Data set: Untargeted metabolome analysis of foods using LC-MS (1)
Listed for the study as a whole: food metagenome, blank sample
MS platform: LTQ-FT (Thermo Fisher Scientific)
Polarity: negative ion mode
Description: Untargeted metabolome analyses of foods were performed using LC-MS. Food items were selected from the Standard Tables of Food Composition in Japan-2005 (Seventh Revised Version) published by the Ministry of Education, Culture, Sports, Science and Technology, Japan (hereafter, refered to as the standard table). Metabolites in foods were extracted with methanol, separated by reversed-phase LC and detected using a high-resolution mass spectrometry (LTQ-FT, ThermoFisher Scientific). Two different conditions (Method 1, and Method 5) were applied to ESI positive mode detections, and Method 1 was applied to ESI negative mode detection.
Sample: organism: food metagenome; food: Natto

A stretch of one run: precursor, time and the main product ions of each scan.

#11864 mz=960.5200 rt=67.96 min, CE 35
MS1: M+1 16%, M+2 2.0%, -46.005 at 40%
(540.388 93) (566.442 1000) (599.152 167) (636.033 273) (647.543 186) (724.544 74) (798.447 273) (813.692 186) (814.611 186) (829.615 319) (837.556 581) (849.349 140) (872.649 455) (916.266 839)

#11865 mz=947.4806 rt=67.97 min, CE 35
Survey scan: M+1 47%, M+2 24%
(555.469 297) (573.439 633) (749.768 1000) (785.399 751) (861.486 282) (902.868 943)

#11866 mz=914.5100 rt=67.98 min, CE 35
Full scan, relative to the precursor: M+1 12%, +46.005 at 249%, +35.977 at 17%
(438.341 99) (439.339 71) (453.712 35) (457.501 122) (458.455 173) (459.559 107) (460.525 46) (525.373 70) (526.519 136) (527.510 133) (554.614 35) (573.374 37) (597.697 52) (598.895 95) (615.521 118) (616.396 285) (617.448 511) (618.508 171) (703.435 42) (704.599 55) (705.394 170) (706.406 114) (722.595 50) (723.498 47) (766.401 31) (767.345 113) (768.350 64) (850.906 84) (851.575 237) (852.543 90) (870.562 37) (895.521 1000) (896.576 448)

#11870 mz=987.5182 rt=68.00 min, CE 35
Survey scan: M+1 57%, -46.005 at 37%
(360.818 114) (498.398 133) (612.267 203) (633.693 131) (634.612 148) (657.548 63) (662.610 221) (668.287 91) (671.545 109) (673.393 66) (674.300 91) (715.577 353) (721.402 187) (724.666 141) (795.411 219) (799.570 87) (815.642 205) (823.362 57) (848.571 79) (856.723 70) (868.196 117) (880.555 101) (881.705 428) (882.733 167) (883.541 470) (887.601 268) (898.471 170) (900.516 343) (911.698 185) (913.547 571) (927.399 277) (943.041 133) (943.657 454) (957.425 252) (968.474 221) (969.675 1000)

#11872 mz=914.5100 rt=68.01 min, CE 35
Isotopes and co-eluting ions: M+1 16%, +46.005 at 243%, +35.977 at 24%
(426.452 46) (427.298 52) (437.489 117) (438.460 135) (454.661 58) (457.412 206) (458.512 227) (459.518 149) (497.695 37) (509.485 30) (525.449 110) (526.557 239) (527.604 168) (528.593 57) (555.643 47) (573.430 59) (598.480 51) (599.415 71) (600.434 41) (615.582 80) (616.423 320) (617.550 583) (618.525 206) (703.929 68) (704.552 61) (705.658 230) (706.578 187) (722.224 37) (724.652 33) (750.500 33) (767.531 105) (768.634 143) (851.402 347) (852.541 209) (895.406 1000) (896.468 893)

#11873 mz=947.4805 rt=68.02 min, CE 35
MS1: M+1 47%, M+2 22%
(517.271 112) (542.477 162) (577.556 103) (582.759 195) (604.616 713) (608.237 88) (610.518 195) (619.256 143) (623.621 111) (644.215 111) (662.460 384) (678.480 336) (704.223 180) (723.820 208) (818.494 84) (833.328 244) (834.010 696) (859.214 193) (876.495 518) (895.506 494) (904.864 583) (912.562 704) (914.640 257) (918.718 440) (925.947 512) (930.523 1000) (932.627 392)

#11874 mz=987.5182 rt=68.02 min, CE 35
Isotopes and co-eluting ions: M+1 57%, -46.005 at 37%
(546.442 46) (598.497 35) (775.751 54) (873.664 51) (882.705 74) (883.510 32) (915.741 37) (925.498 1000) (929.616 40) (941.536 39) (943.385 85) (944.676 165) (945.598 34) (952.629 48) (957.335 106) (958.057 30) (970.355 180)

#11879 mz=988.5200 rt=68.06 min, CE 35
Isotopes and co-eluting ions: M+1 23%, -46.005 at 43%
(356.390 34) (762.590 50) (872.438 61) (925.532 1000) (926.608 33) (944.548 116) (957.631 57) (970.253 251)

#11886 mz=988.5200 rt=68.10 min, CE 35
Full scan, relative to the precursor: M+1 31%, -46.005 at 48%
(925.621 1000) (943.443 48) (944.635 53) (969.606 37) (970.476 44)

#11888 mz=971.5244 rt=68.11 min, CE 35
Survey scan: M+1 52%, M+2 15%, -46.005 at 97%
(397.488 30) (453.467 247) (469.492 30) (471.492 96) (513.505 89) (539.589 409) (585.618 127) (586.842 36) (611.151 110) (629.571 361) (693.853 52) (703.679 31) (747.494 248) (795.453 68) (809.390 144) (827.596 57) (841.984 31) (843.729 39) (853.877 42) (897.382 73) (909.523 1000) (911.726 128) (913.853 56) (927.399 278) (928.665 35) (934.928 80) (940.600 92) (941.851 191) (944.480 46) (949.976 63) (952.817 135) (953.542 259)

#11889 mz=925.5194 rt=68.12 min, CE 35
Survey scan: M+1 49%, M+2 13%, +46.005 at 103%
(439.461 231) (441.516 115) (509.547 1000) (537.506 60) (581.354 227) (599.529 73) (717.415 105) (779.474 119) (863.536 102) (907.467 545)

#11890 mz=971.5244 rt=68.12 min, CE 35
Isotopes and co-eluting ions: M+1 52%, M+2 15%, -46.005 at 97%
(386.244 45) (453.514 105) (454.379 109) (470.478 70) (472.441 52) (539.595 253) (540.537 159) (554.521 57) (585.506 60) (603.427 42) (611.562 71) (612.653 105) (629.493 141) (630.410 116) (648.709 51) (748.507 113) (762.493 48) (763.361 42) (765.659 51) (766.545 82) (786.340 76) (795.737 40) (809.588 65) (810.794 43) (842.442 44) (909.208 57) (910.454 1000) (927.839 97) (928.527 226) (934.213 46) (941.310 189) (942.001 48) (942.604 52) (950.127 107) (953.432 79) (954.408 529)

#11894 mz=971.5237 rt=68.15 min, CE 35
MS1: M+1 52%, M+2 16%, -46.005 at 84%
(423.316 73) (453.431 280) (471.519 200) (539.464 257) (541.375 45) (542.499 73) (585.495 185) (603.338 65) (611.391 185) (629.648 321) (747.507 77) (765.580 87) (809.548 133) (867.701 37) (870.552 68) (899.542 52) (909.548 1000) (911.906 42) (926.576 40) (927.809 146) (940.619 63) (941.657 93) (942.484 39) (952.891 92) (953.517 214)

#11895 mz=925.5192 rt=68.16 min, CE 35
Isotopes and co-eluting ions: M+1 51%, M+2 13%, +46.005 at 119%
(439.402 236) (441.516 127) (509.478 1000) (537.578 50) (581.430 234) (599.488 101) (717.491 116) (779.550 132) (863.591 91) (907.574 547)

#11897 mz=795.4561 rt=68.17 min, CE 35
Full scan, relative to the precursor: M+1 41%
(425.296 67) (437.513 210) (457.428 208) (524.548 233) (525.558 230) (553.512 107) (571.498 47) (597.446 34) (615.451 1000) (633.528 100) (750.639 62) (776.713 51)

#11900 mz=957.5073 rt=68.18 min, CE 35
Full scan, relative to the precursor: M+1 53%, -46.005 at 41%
(424.773 169) (441.148 106) (457.461 242) (480.281 191) (497.432 64) (498.439 202) (525.512 942) (558.750 363) (595.035 98) (597.395 462) (613.692 194) (615.589 182) (616.359 99) (630.735 260) (631.681 122) (686.594 420) (697.557 445) (704.729 233) (716.222 329) (730.590 212) (733.620 122) (744.421 56) (795.557 350) (800.853 306) (811.680 162) (857.830 187) (894.636 148) (895.615 241) (911.682 148) (913.539 926) (936.949 1000) (939.465 492) (941.377 292) (942.828 141)

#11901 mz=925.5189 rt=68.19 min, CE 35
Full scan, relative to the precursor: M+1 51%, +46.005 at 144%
(439.534 193) (441.491 135) (509.479 1000) (537.468 45) (581.351 266) (599.468 84) (717.487 79) (779.525 91) (863.482 103) (907.550 536)

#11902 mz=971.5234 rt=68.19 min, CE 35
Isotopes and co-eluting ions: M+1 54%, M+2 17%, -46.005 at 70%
(423.465 74) (453.738 401) (469.437 157) (471.517 68) (472.406 69) (482.490 70) (539.155 110) (539.765 284) (540.682 448) (546.621 80) (558.535 67) (586.531 224) (598.570 136) (610.495 57) (623.660 65) (629.603 160) (630.658 317) (664.697 54) (677.981 58) (720.778 104) (748.575 96) (766.568 119) (792.339 84) (809.481 109) (810.569 130) (857.635 85) (867.672 83) (882.607 57) (899.172 56) (909.878 496) (910.562 1000) (914.784 87) (928.504 405) (941.702 190) (942.828 82) (954.535 917)

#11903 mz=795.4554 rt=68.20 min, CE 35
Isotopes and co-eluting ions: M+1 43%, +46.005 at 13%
(279.063 42) (409.459 33) (437.501 147) (457.379 296) (524.473 181) (525.578 222) (553.657 33) (613.575 33) (614.684 93) (615.560 1000) (633.555 199) (733.474 40) (751.570 31) (777.539 32)

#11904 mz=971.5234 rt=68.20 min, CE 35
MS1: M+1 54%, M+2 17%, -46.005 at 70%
(421.328 64) (453.349 134) (454.390 106) (471.297 85) (472.320 228) (473.739 179) (539.444 109) (540.659 204) (541.439 199) (548.548 80) (586.612 113) (611.903 60) (617.454 60) (648.579 65) (729.249 106) (748.368 167) (749.543 115) (791.017 152) (805.220 78) (807.628 195) (810.818 99) (811.585 196) (828.588 80) (829.885 82) (867.159 177) (875.327 66) (892.943 85) (910.481 67) (911.644 382) (926.277 73) (928.563 419) (929.624 497) (942.616 123) (943.439 155) (954.691 95) (955.525 1000)

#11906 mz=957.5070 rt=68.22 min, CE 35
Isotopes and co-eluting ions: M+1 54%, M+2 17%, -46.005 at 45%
(424.960 32) (437.659 76) (454.369 41) (456.048 132) (472.691 70) (481.162 117) (507.687 89) (525.490 747) (543.265 61) (553.192 49) (586.089 51) (597.502 383) (615.662 135) (619.737 65) (629.756 153) (630.443 211) (631.518 34) (633.519 235) (640.541 34) (645.332 32) (677.436 91) (728.309 70) (747.482 271) (749.535 45) (751.356 80) (763.524 40) (795.624 284) (828.719 42) (895.589 1000) (911.514 54) (913.495 110) (939.516 913)

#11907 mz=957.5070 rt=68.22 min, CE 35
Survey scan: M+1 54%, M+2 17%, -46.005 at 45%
(323.108 79) (362.358 331) (437.420 293) (467.206 121) (474.458 110) (525.465 197) (526.587 232) (542.574 146) (584.217 186) (586.452 130) (616.352 190) (733.533 107) (734.290 123) (750.657 93) (752.617 160) (780.072 112) (792.634 245) (796.412 280) (823.729 213) (854.498 302) (871.407 166) (878.618 107) (888.580 97) (892.163 95) (894.016 243) (896.540 948) (905.202 340) (913.015 100) (913.776 311) (914.660 856) (922.621 165) (934.639 214) (937.059 188) (940.516 1000) (943.040 149) (944.207 541)

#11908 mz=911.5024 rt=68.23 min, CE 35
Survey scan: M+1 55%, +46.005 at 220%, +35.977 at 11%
(425.477 42) (437.388 210) (457.417 340) (469.727 41) (477.326 32) (479.481 50) (509.543 31) (525.474 236) (571.455 126) (581.492 30) (597.445 127) (615.429 562) (703.423 264) (765.558 205) (849.484 356) (867.686 42) (893.475 1000)

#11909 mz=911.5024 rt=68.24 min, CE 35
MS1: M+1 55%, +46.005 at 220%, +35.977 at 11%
(409.409 72) (410.482 32) (425.700 43) (434.996 36) (437.492 203) (438.490 86) (453.125 39) (456.669 42) (457.464 328) (458.520 226) (499.465 47) (509.564 74) (525.508 345) (526.540 122) (553.594 88) (554.685 33) (571.329 99) (572.373 48) (597.527 62) (598.465 61) (615.452 821) (616.439 470) (634.575 31) (703.421 253) (704.558 179) (721.511 50) (722.524 37) (747.588 65) (765.404 159) (766.531 117) (780.577 40) (849.523 357) (850.549 261) (893.494 916) (894.578 1000)

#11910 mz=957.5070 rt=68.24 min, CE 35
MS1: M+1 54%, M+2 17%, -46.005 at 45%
(332.326 205) (409.308 207) (459.443 359) (473.690 119) (525.237 88) (526.595 106) (527.664 860) (543.530 351) (555.500 121) (566.543 152) (599.418 180) (617.536 243) (628.332 104) (633.306 132) (653.496 317) (658.054 255) (714.971 164) (786.643 143) (797.476 306) (805.315 104) (812.618 114) (815.229 71) (829.958 139) (857.524 219) (872.209 152) (877.041 353) (889.590 123) (897.594 504) (914.869 202) (915.690 701) (927.353 356) (928.440 117) (929.190 190) (940.247 254) (941.668 1000) (945.099 259)

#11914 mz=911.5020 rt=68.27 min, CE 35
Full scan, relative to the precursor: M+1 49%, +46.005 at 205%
(409.350 52) (435.240 44) (437.412 147) (457.469 271) (497.496 31) (509.501 60) (525.489 258) (527.441 44) (553.383 42) (597.412 121) (615.403 743) (685.561 37) (703.503 214) (721.635 53) (747.535 43) (765.617 186) (849.495 352) (893.543 1000)

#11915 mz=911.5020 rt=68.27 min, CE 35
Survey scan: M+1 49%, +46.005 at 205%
(435.237 46) (437.471 261) (438.488 62) (456.540 35) (457.499 452) (458.462 160) (499.389 108) (509.452 96) (525.508 288) (526.451 219) (553.511 133) (554.443 50) (570.720 33) (571.450 53) (581.374 31) (597.430 223) (598.520 34) (615.527 933) (616.526 422) (633.597 31) (703.539 253) (704.511 152) (721.548 116) (722.636 40) (747.874 39) (765.855 168) (766.613 128) (779.510 32) (849.529 314) (850.553 302) (893.508 961) (894.607 1000)

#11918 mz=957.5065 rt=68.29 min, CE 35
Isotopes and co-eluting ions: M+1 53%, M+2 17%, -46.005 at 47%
(379.240 87) (424.663 237) (438.353 100) (457.778 191) (471.137 110) (472.474 100) (525.497 709) (526.468 393) (536.890 87) (539.479 156) (541.507 132) (616.530 163) (624.369 172) (665.644 87) (685.879 103) (700.620 177) (710.471 131) (731.499 98) (734.572 370) (749.314 133) (755.657 129) (796.995 234) (797.774 165) (829.418 93) (861.736 89) (881.554 208) (895.556 419) (896.582 358) (900.721 208) (913.378 273) (914.699 226) (915.717 208) (927.915 109) (928.693 89) (938.753 197) (940.778 1000)

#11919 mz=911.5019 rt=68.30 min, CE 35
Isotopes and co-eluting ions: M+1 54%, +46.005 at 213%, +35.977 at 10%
(409.409 37) (425.443 31) (433.303 32) (435.154 34) (437.422 131) (455.361 35) (457.506 260) (509.590 77) (525.558 308) (553.524 62) (571.303 53) (597.319 96) (615.493 647) (703.421 197) (721.532 43) (765.516 99) (849.475 447) (893.491 1000)

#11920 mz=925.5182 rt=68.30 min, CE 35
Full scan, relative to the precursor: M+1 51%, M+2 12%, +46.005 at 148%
(439.438 214) (440.446 101) (441.528 114) (442.458 56) (509.475 1000) (510.561 448) (537.494 43) (538.555 30) (581.351 219) (582.385 118) (599.560 104) (600.506 38) (717.490 81) (718.470 43) (779.506 73) (780.652 69) (863.440 82) (864.565 40) (907.529 512) (908.508 309)

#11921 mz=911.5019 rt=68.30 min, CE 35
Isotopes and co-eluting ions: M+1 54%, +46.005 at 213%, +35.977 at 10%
(395.226 60) (425.374 61) (436.929 63) (439.407 35) (457.408 357) (458.379 140) (498.460 46) (509.509 96) (510.514 37) (525.504 284) (526.546 148) (527.499 52) (553.506 59) (597.391 190) (598.437 46) (615.447 809) (616.553 331) (703.483 164) (704.481 206) (721.459 52) (722.546 38) (765.523 127) (766.570 166) (849.583 327) (850.606 200) (893.484 1000) (894.571 665)

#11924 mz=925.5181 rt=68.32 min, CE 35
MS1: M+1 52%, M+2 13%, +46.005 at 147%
(439.493 196) (440.515 91) (441.491 112) (509.504 1000) (510.485 411) (537.455 43) (581.346 225) (582.385 75) (599.506 83) (600.545 46) (717.488 85) (718.541 36) (779.548 96) (780.616 47) (863.549 72) (864.608 50) (907.499 532) (908.516 286)

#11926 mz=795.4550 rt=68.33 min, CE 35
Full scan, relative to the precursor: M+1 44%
(337.225 35) (437.418 224) (453.528 31) (457.504 325) (467.365 59) (524.474 186) (525.546 172) (553.455 54) (571.631 75) (614.228 84) (615.487 1000) (633.384 177) (695.467 67) (711.312 55) (733.532 71) (751.637 116) (776.569 67)

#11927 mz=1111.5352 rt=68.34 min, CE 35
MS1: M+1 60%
(473.458 50) (587.463 62) (605.368 33) (671.714 35) (713.715 39) (719.476 99) (731.469 41) (737.570 42) (749.526 126) (761.477 49) (785.503 33) (791.290 63) (809.468 178) (827.635 204) (845.444 148) (851.305 75) (863.396 440) (881.436 246) (899.464 36) (905.389 64) (923.491 1000) (941.505 174) (965.417 55) (967.503 64) (1009.573 74) (1027.520 192) (1051.591 133) (1069.436 671) (1093.185 60)

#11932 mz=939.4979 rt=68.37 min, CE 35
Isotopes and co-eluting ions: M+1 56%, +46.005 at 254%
(391.459 47) (407.419 141) (423.426 33) (435.455 133) (436.471 34) (455.408 291) (456.452 103) (465.385 36) (523.488 464) (524.598 180) (551.562 46) (552.437 48) (569.571 37) (595.411 166) (596.444 106) (613.422 452) (614.439 240) (632.477 34) (731.469 419) (732.463 297) (749.546 100) (750.536 62) (775.384 32) (793.508 184) (794.580 139) (877.472 430) (878.576 423) (895.556 35) (921.458 1000) (922.509 629)

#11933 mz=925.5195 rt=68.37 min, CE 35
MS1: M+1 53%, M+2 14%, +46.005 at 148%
(439.457 202) (440.494 62) (441.496 128) (509.512 1000) (510.474 349) (537.474 51) (581.382 225) (582.476 67) (599.544 82) (600.502 33) (717.412 77) (718.538 31) (779.520 80) (780.568 35) (863.495 84) (864.575 49) (907.465 508) (908.572 251)

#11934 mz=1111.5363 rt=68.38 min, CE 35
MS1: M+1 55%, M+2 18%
(587.517 111) (605.438 58) (683.366 38) (713.583 39) (719.388 48) (731.583 51) (737.622 42) (741.799 38) (749.544 91) (761.397 34) (785.613 58) (805.454 33) (809.554 275) (827.449 353) (845.590 160) (851.412 85) (863.541 520) (881.501 277) (889.547 87) (905.385 108) (923.515 1000) (941.626 105) (965.502 63) (967.491 50) (1009.593 128) (1027.530 163) (1051.512 160) (1067.511 30) (1069.543 741) (1093.172 102)

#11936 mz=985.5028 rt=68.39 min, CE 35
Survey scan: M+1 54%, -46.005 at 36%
(457.273 52) (458.421 50) (526.441 49) (597.536 38) (598.497 44) (615.616 51) (616.508 125) (733.369 84) (734.495 237) (735.510 43) (879.765 130) (880.539 1000) (881.604 321) (922.263 37) (924.621 147) (942.507 977) (943.607 333) (966.504 383) (967.489 153)

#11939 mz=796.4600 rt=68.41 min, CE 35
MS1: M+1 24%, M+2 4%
(336.984 30) (437.419 172) (457.356 317) (458.381 87) (497.751 45) (525.607 226) (526.637 65) (553.058 46) (554.508 43) (615.456 1000) (616.491 330) (633.513 71) (634.647 33) (751.451 56) (752.487 39)

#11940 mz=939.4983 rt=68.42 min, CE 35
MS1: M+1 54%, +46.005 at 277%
(391.402 32) (407.438 162) (408.467 63) (435.380 160) (436.372 36) (455.370 345) (456.464 117) (465.242 73) (523.480 430) (524.588 179) (551.406 59) (552.452 41) (570.459 39) (595.372 252) (596.546 71) (613.468 654) (614.491 317) (731.444 489) (732.380 281) (749.496 71) (750.674 57) (775.409 47) (776.632 42) (793.598 258) (794.542 103) (877.478 529) (878.546 438) (895.843 58) (921.472 1000) (922.514 667)
